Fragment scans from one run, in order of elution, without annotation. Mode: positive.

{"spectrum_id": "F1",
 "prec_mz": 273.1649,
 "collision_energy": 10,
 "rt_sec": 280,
 "ions": {"102.920": 4, "110.104": 9, "121.064": 6, "131.917": 5, "150.911": 8, "193.903": 4, "204.829": 8, "273.163": 100}}

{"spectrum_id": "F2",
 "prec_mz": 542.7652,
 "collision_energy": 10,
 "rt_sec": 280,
 "ions": {"125.834": 34, "153.966": 37, "157.960": 34, "379.261": 34, "384.742": 37, "410.683": 37, "414.334": 63, "428.005": 66, "520.416": 37, "542.761": 100}}

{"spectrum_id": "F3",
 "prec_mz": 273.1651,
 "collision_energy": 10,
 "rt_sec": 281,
 "ions": {"113.937": 4, "118.921": 3, "121.908": 2, "128.869": 3, "138.011": 2, "161.023": 4, "165.816": 2, "168.957": 2, "183.111": 2, "245.020": 3, "255.211": 3, "273.166": 100}}

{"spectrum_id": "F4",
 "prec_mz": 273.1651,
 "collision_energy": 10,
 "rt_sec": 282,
 "ions": {"52.994": 1, "138.027": 2, "162.139": 2, "172.860": 2, "184.906": 1, "192.878": 2, "223.257": 1, "223.827": 2, "230.799": 3, "273.165": 100}}

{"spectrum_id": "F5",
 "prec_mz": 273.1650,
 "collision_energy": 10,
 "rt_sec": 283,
 "ions": {"67.912": 2, "145.872": 2, "175.997": 2, "190.778": 3, "191.940": 2, "212.881": 4, "227.083": 4, "263.180": 2, "273.165": 100}}

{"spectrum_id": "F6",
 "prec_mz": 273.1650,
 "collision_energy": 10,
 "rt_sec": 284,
 "ions": {"70.001": 1, "118.920": 2, "151.007": 3, "170.964": 1, "185.073": 1, "212.779": 1, "256.081": 4, "273.163": 100}}

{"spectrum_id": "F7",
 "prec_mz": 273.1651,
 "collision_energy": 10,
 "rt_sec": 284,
 "ions": {"77.005": 2, "106.861": 2, "117.155": 2, "126.878": 5, "147.992": 5, "172.863": 3, "175.814": 2, "187.048": 7, "211.863": 3, "215.082": 3, "241.210": 2, "273.166": 100}}

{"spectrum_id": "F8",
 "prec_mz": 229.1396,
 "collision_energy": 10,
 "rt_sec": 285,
 "ions": {"141.994": 4, "143.989": 4, "156.906": 5, "169.909": 6, "171.880": 7, "173.927": 4, "190.068": 4, "229.139": 100}}

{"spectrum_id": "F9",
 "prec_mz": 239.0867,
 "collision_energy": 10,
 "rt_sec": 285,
 "ions": {"60.966": 26, "111.930": 26, "151.895": 40, "224.193": 60, "239.088": 100}}

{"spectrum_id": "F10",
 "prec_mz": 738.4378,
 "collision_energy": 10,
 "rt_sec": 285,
 "ions": {"161.130": 3, "191.152": 3, "206.907": 6, "255.207": 3, "387.338": 4, "390.982": 10, "414.326": 11, "436.478": 7, "456.046": 4, "521.686": 6, "531.609": 3, "551.088": 9, "619.508": 3, "630.553": 10, "633.639": 3, "645.415": 3, "674.068": 4, "695.820": 5, "699.938": 4, "735.024": 4, "736.187": 5, "738.439": 100}}

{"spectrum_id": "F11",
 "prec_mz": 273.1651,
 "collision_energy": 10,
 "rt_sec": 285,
 "ions": {"67.036": 2, "122.075": 2, "130.856": 2, "134.893": 3, "137.962": 3, "172.863": 2, "191.833": 2, "191.942": 3, "230.040": 2, "234.221": 2, "234.863": 5, "239.813": 3, "247.251": 2, "273.164": 100}}

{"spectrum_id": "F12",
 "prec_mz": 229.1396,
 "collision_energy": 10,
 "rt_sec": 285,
 "ions": {"137.881": 6, "158.876": 9, "189.947": 6, "229.136": 27, "229.141": 100}}

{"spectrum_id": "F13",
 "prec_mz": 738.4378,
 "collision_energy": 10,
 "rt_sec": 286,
 "ions": {"60.044": 4, "74.002": 4, "231.070": 4, "271.751": 7, "326.045": 4, "396.325": 6, "403.290": 4, "512.561": 4, "552.196": 4, "571.053": 4, "578.637": 4, "583.630": 11, "614.993": 6, "654.243": 6, "728.111": 4, "738.435": 100}}

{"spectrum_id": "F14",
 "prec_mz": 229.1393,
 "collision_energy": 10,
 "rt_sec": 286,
 "ions": {"106.061": 10, "117.884": 7, "129.890": 8, "130.897": 7, "148.846": 7, "165.842": 10, "172.989": 8, "192.073": 8, "229.137": 100}}

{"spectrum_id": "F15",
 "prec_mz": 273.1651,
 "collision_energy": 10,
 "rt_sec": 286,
 "ions": {"52.974": 3, "81.088": 3, "127.005": 6, "128.872": 4, "147.924": 5, "170.919": 10, "172.858": 5, "215.032": 4, "220.074": 3, "229.841": 9, "240.098": 4, "248.111": 3, "273.166": 100}}

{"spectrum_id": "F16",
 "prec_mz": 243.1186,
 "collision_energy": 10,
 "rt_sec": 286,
 "ions": {"104.002": 38, "105.892": 19, "131.947": 25, "172.101": 56, "185.886": 66, "243.119": 100}}

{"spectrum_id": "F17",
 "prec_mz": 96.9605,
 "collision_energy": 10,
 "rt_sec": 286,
 "ions": {"74.891": 100, "86.018": 100}}

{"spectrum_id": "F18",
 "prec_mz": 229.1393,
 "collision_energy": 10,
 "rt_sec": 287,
 "ions": {"54.071": 3, "62.949": 3, "73.896": 3, "90.947": 4, "175.148": 4, "186.052": 3, "226.890": 4, "229.140": 100}}

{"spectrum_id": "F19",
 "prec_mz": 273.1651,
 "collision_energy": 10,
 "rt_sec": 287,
 "ions": {"60.889": 2, "128.124": 3, "172.860": 3, "191.898": 3, "273.166": 100}}

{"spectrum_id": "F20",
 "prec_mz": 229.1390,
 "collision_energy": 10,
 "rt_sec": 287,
 "ions": {"53.061": 4, "132.905": 11, "135.903": 5, "173.044": 6, "183.166": 5, "229.140": 100}}

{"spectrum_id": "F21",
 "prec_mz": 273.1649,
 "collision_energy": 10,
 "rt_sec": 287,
 "ions": {"163.846": 4, "185.046": 9, "200.775": 5, "237.228": 5, "273.165": 100}}

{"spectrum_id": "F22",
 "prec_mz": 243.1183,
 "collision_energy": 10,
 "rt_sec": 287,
 "ions": {"54.953": 7, "192.953": 8, "197.116": 15, "243.118": 100}}

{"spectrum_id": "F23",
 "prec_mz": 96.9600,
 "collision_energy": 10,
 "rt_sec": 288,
 "ions": {"50.072": 88, "54.293": 82, "59.866": 100, "64.497": 82, "85.034": 82}}

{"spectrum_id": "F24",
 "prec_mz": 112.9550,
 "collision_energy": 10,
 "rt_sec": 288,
 "ions": {"74.481": 100, "79.050": 88}}

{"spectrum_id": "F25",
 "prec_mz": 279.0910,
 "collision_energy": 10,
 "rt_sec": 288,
 "ions": {"72.904": 15, "72.937": 17, "150.195": 17, "151.091": 14, "156.886": 27, "201.043": 14, "237.861": 16, "241.884": 29, "250.281": 13, "279.091": 100}}

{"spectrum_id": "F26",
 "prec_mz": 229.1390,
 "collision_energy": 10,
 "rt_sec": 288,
 "ions": {"85.028": 4, "97.990": 11, "123.035": 4, "130.901": 4, "132.014": 4, "174.128": 7, "188.908": 6, "198.063": 7, "229.139": 100}}

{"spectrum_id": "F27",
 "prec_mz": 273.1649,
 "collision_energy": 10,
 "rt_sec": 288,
 "ions": {"68.015": 10, "87.071": 10, "162.896": 10, "192.944": 16, "239.108": 26, "273.168": 100}}

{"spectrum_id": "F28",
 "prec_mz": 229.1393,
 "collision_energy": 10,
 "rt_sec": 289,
 "ions": {"58.055": 3, "78.087": 3, "111.908": 5, "132.902": 4, "135.965": 3, "146.882": 3, "147.051": 5, "149.909": 3, "150.915": 3, "160.824": 3, "187.984": 3, "223.200": 8, "224.921": 3, "229.140": 100}}

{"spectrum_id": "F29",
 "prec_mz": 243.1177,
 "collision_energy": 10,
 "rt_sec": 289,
 "ions": {"122.053": 14, "184.884": 38, "197.111": 16, "198.118": 20, "201.954": 16, "243.115": 31, "243.121": 100}}

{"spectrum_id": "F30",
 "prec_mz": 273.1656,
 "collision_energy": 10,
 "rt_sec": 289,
 "ions": {"74.027": 8, "102.920": 7, "213.883": 11, "273.165": 100}}

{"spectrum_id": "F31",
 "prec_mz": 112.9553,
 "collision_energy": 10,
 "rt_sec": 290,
 "ions": {"57.500": 93, "79.635": 100, "81.702": 88, "101.873": 94}}

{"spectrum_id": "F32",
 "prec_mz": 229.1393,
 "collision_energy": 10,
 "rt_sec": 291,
 "ions": {"108.995": 3, "125.983": 6, "132.903": 6, "171.864": 3, "211.889": 4, "220.252": 7, "229.140": 100}}

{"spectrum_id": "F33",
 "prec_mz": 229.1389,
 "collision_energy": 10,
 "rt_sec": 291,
 "ions": {"120.071": 6, "128.927": 5, "129.901": 4, "132.900": 6, "141.069": 8, "169.824": 7, "174.129": 7, "187.225": 6, "208.102": 8, "229.140": 100}}

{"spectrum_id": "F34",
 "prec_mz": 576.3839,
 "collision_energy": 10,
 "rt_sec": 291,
 "ions": {"66.060": 4, "84.062": 4, "103.884": 4, "146.060": 4, "165.971": 6, "173.006": 4, "205.204": 4, "253.192": 11, "255.208": 7, "258.216": 5, "411.042": 8, "414.333": 16, "416.137": 12, "433.250": 5, "436.272": 7, "476.534": 4, "491.261": 12, "500.435": 7, "511.740": 6, "561.187": 9, "573.379": 9, "576.385": 100}}

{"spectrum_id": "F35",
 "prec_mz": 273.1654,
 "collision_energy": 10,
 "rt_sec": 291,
 "ions": {"54.084": 43, "77.947": 40, "78.995": 43, "147.908": 43, "151.957": 60, "168.875": 100, "183.039": 46, "232.978": 43, "273.168": 60}}

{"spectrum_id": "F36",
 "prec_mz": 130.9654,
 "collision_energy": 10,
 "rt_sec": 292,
 "ions": {"76.564": 57, "77.266": 53, "89.104": 47, "97.949": 100, "115.053": 67, "129.347": 47}}

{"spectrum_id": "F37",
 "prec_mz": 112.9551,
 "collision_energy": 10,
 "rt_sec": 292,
 "ions": {"65.312": 100, "88.196": 88}}

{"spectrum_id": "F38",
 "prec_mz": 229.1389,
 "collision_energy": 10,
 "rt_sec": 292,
 "ions": {"108.845": 6, "150.916": 13, "170.152": 5, "204.042": 6, "229.138": 100}}

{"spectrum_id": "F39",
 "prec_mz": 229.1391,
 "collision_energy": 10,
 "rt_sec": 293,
 "ions": {"64.916": 12, "66.955": 13, "132.903": 24, "132.907": 60, "150.920": 37, "167.090": 12, "184.782": 12, "229.138": 100}}

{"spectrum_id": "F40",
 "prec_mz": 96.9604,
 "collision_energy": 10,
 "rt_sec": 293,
 "ions": {"58.983": 93, "69.366": 88, "72.460": 88, "75.805": 100, "84.232": 94, "85.970": 100}}

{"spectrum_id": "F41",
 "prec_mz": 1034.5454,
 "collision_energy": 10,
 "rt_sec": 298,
 "ions": {"416.349": 1, "1034.546": 100}}

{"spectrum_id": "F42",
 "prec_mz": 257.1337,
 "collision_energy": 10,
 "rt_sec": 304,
 "ions": {"62.047": 7, "71.962": 7, "88.997": 7, "117.959": 16, "143.920": 6, "169.855": 26, "171.850": 16, "176.877": 12, "189.862": 13, "217.884": 7, "242.208": 7, "257.133": 100}}

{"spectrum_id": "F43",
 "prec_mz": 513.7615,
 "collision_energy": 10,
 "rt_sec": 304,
 "ions": {"67.033": 7, "104.935": 11, "141.068": 5, "162.133": 6, "163.969": 4, "178.012": 6, "179.218": 4, "189.912": 4, "212.945": 7, "233.871": 4, "239.838": 22, "252.720": 4, "334.077": 5, "341.265": 4, "342.054": 4, "348.170": 4, "359.815": 4, "449.121": 6, "461.322": 6, "484.439": 4, "491.707": 5, "513.758": 100}}

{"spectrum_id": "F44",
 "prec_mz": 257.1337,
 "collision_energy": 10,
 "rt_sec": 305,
 "ions": {"66.920": 4, "71.043": 4, "139.864": 5, "140.069": 4, "148.109": 7, "153.883": 4, "167.925": 4, "171.858": 5, "182.914": 6, "218.150": 4, "257.133": 100}}

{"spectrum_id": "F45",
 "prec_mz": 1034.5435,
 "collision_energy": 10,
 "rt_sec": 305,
 "ions": {"101.041": 3, "104.903": 3, "124.135": 3, "137.832": 4, "155.898": 3, "172.915": 3, "255.204": 5, "256.208": 3, "345.794": 3, "346.762": 3, "416.351": 3, "447.905": 4, "539.690": 3, "550.051": 4, "579.407": 4, "627.483": 7, "678.397": 3, "709.279": 3, "873.949": 3, "879.377": 4, "1018.423": 5, "1034.541": 100}}

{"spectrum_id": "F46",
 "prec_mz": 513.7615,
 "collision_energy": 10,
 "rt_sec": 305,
 "ions": {"201.164": 13, "226.941": 8, "241.257": 7, "244.308": 8, "257.119": 7, "389.461": 12, "401.185": 9, "414.750": 20, "420.996": 13, "434.759": 12, "445.239": 16, "450.747": 11, "451.792": 14, "467.991": 9, "475.741": 14, "482.229": 23, "513.760": 100}}

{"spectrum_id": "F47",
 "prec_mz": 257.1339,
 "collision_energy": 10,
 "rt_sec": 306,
 "ions": {"93.122": 8, "97.107": 9, "113.996": 9, "129.906": 17, "133.954": 7, "190.864": 12, "191.153": 12, "257.134": 100}}

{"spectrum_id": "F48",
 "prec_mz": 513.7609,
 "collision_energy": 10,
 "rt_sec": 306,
 "ions": {"118.998": 8, "202.154": 8, "260.811": 19, "310.951": 8, "335.885": 8, "377.076": 49, "386.841": 8, "455.716": 42, "513.764": 100}}

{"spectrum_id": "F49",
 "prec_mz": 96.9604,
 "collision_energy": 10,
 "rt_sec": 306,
 "ions": {"59.007": 88, "68.640": 100}}

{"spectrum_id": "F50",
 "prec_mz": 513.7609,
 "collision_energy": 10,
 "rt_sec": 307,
 "ions": {"74.875": 36, "142.813": 36, "236.972": 33, "247.134": 38, "280.823": 33, "284.970": 45, "311.747": 62, "401.296": 36, "417.156": 33, "473.693": 100, "490.952": 50, "513.761": 57}}

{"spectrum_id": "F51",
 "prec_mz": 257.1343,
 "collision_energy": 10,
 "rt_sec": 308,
 "ions": {"73.046": 19, "96.067": 15, "113.939": 14, "128.126": 15, "171.869": 29, "174.877": 30, "257.138": 100}}

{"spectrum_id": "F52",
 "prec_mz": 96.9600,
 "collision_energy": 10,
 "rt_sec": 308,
 "ions": {"51.966": 12, "65.091": 11, "90.931": 100, "90.994": 12}}

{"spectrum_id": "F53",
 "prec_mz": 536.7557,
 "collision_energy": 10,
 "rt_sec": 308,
 "ions": {"120.103": 37, "123.152": 37, "149.023": 100, "222.988": 37, "269.801": 39, "294.805": 34, "356.416": 34, "390.764": 39, "428.736": 37, "520.979": 37}}

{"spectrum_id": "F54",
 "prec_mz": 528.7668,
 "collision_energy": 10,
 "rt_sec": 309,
 "ions": {"109.908": 2, "117.847": 3, "182.105": 7, "324.126": 2, "324.365": 2, "327.985": 2, "350.332": 3, "359.851": 3, "374.746": 2, "425.734": 3, "425.919": 2, "439.492": 2, "457.201": 2, "461.287": 3, "467.489": 5, "496.918": 2, "516.335": 2, "518.748": 3, "519.768": 3, "524.904": 2, "525.631": 2, "528.768": 100}}

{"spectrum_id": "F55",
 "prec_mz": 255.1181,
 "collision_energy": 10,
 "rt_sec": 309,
 "ions": {"112.906": 100, "115.065": 8, "140.071": 15, "140.917": 16, "184.932": 13, "195.911": 31, "211.244": 8}}

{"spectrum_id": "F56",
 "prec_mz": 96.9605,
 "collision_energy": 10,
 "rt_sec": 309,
 "ions": {"55.181": 58, "68.050": 100, "88.570": 45}}

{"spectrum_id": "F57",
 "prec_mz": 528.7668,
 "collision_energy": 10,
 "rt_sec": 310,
 "ions": {"76.915": 1, "97.044": 10, "126.124": 2, "191.187": 1, "260.011": 4, "347.095": 2, "430.437": 2, "436.202": 4, "448.245": 5, "453.349": 2, "455.670": 2, "457.349": 2, "457.712": 3, "469.197": 4, "473.283": 3, "477.802": 2, "480.146": 2, "510.265": 2, "518.753": 3, "519.761": 6, "520.257": 7, "528.769": 100}}

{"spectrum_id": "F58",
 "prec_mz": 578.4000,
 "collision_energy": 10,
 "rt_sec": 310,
 "ions": {"77.905": 2, "119.082": 3, "127.126": 2, "145.100": 2, "159.119": 4, "227.178": 4, "255.201": 2, "255.211": 15, "256.213": 2, "280.147": 3, "381.319": 2, "446.675": 2, "482.679": 4, "516.442": 2, "518.376": 3, "519.333": 2, "526.526": 5, "560.383": 10, "560.390": 4, "560.548": 4, "576.380": 2, "578.396": 100}}

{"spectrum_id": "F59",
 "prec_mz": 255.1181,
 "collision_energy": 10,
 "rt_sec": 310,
 "ions": {"66.029": 30, "97.135": 30, "129.060": 32, "140.071": 100, "170.132": 32, "173.130": 34, "230.136": 32, "255.120": 38}}

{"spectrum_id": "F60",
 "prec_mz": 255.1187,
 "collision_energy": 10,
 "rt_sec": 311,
 "ions": {"87.064": 15, "108.890": 14, "116.907": 14, "151.994": 18, "193.882": 14, "214.084": 14, "224.110": 16, "235.223": 100, "255.116": 69}}

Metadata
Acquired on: Waters SYNAPT G2-S
